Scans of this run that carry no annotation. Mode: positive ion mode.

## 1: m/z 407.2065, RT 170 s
vs (>50%) at m/z 407.2122.
s (15-50%) at m/z 248.1276.
m (4-15%) at m/z 93.0781	107.0706	174.1268	207.1206	249.1291	300.8544	317.1312	346.2507	348.0409	353.8708	363.1407	363.1733	369.8322	386.8911	387.0964	390.2076.

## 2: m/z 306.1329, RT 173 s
vs (>50%) at m/z 95.0857	288.1252	306.1345.
s (15-50%) at m/z 140.1042	148.0370	149.0228	149.0548	168.9938	181.0474	185.0886	195.0152	195.0630	200.1034	246.0450	274.1926	286.1429	286.2786	289.1210.

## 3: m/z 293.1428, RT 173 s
vs (>50%) at m/z 293.1441.
m (4-15%) at m/z 89.0625	113.1313	134.0918	161.0580	189.0471	196.0898	207.0607	216.1288	218.1000	232.1284	240.0336	240.1035	248.9432	249.0662	266.9431	274.1664	277.0917.

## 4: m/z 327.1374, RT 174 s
vs (>50%) at m/z 304.1353	325.2648.
s (15-50%) at m/z 109.1047	117.0704	140.1036	170.1171	202.1068	203.9168	219.0801	249.2551	251.0812	265.0504	267.0806	270.9207	294.9768	309.8925	312.1818	316.1180.

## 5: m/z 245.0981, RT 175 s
vs (>50%) at m/z 245.0973.
m (4-15%) at m/z 123.1160	154.0537	191.0234	210.9834	214.0775	226.0584	227.0852	227.1264.

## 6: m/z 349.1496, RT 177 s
vs (>50%) at m/z 326.1449.
s (15-50%) at m/z 207.0534	233.0679	277.0960	327.1534.
m (4-15%) at m/z 113.0627	139.0574	189.0427	215.0563	216.8923	234.0648	238.1494	251.0813	252.0846	321.1159	328.1388	347.2033.
w (<4%) at m/z 81.0700.

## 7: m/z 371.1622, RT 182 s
vs (>50%) at m/z 348.1630.
s (15-50%) at m/z 337.6682	348.6617.
m (4-15%) at m/z 95.0851	133.1172	137.0567	145.1218	163.0250	190.0438	233.0689	251.0778	277.0910	295.1374	321.1163	337.1709	340.1829	349.1595	351.3678.

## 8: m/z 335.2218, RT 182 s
vs (>50%) at m/z 315.1553.
s (15-50%) at m/z 89.0604	133.0849	152.0630	177.1184	205.0994	225.8962	249.1204	252.1010	259.0835	291.1116	293.1451	302.0746	303.1055	304.1396	306.9161	315.6579	323.6590.

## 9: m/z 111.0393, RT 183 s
vs (>50%) at m/z 98.5119	99.5332.
s (15-50%) at m/z 81.5263	88.0263	98.7015	99.6538	106.5299.

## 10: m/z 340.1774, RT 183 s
vs (>50%) at m/z 89.0620	177.1124	340.1801.
s (15-50%) at m/z 107.0824	111.1142	133.0843	145.0405	157.0823	169.1074	178.1129	179.1308	234.0912	254.1372	265.1663	298.0644	301.1345	318.9854	325.9900.

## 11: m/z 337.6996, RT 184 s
vs (>50%) at m/z 89.0599	133.0865	177.1114.
s (15-50%) at m/z 164.1045	221.1371.
m (4-15%) at m/z 89.1108	107.0708	135.0981	155.0988	199.1225	231.9760	239.1500	243.1549	272.8990	283.1725	286.0761	310.0786	328.1158.

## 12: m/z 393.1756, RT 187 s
vs (>50%) at m/z 370.1711.
s (15-50%) at m/z 189.0395	233.0677	370.6745	391.2499.
m (4-15%) at m/z 167.0319	199.0522	224.0325	251.0738	277.0999	334.8515	359.1639	359.7068	369.1036	371.1764	375.1736	375.2042	391.1936.

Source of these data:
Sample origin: Homo sapiens
Instrument: maXis
Study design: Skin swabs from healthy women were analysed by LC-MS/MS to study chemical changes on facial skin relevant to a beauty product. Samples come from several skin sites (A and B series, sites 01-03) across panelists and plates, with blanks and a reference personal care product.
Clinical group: healthy
Extract: ethanol-water 1:1
Method: C18 reverse phase, ESI positive, maXis
Material: facial skin swab
Dataset: Shiseido skin samples
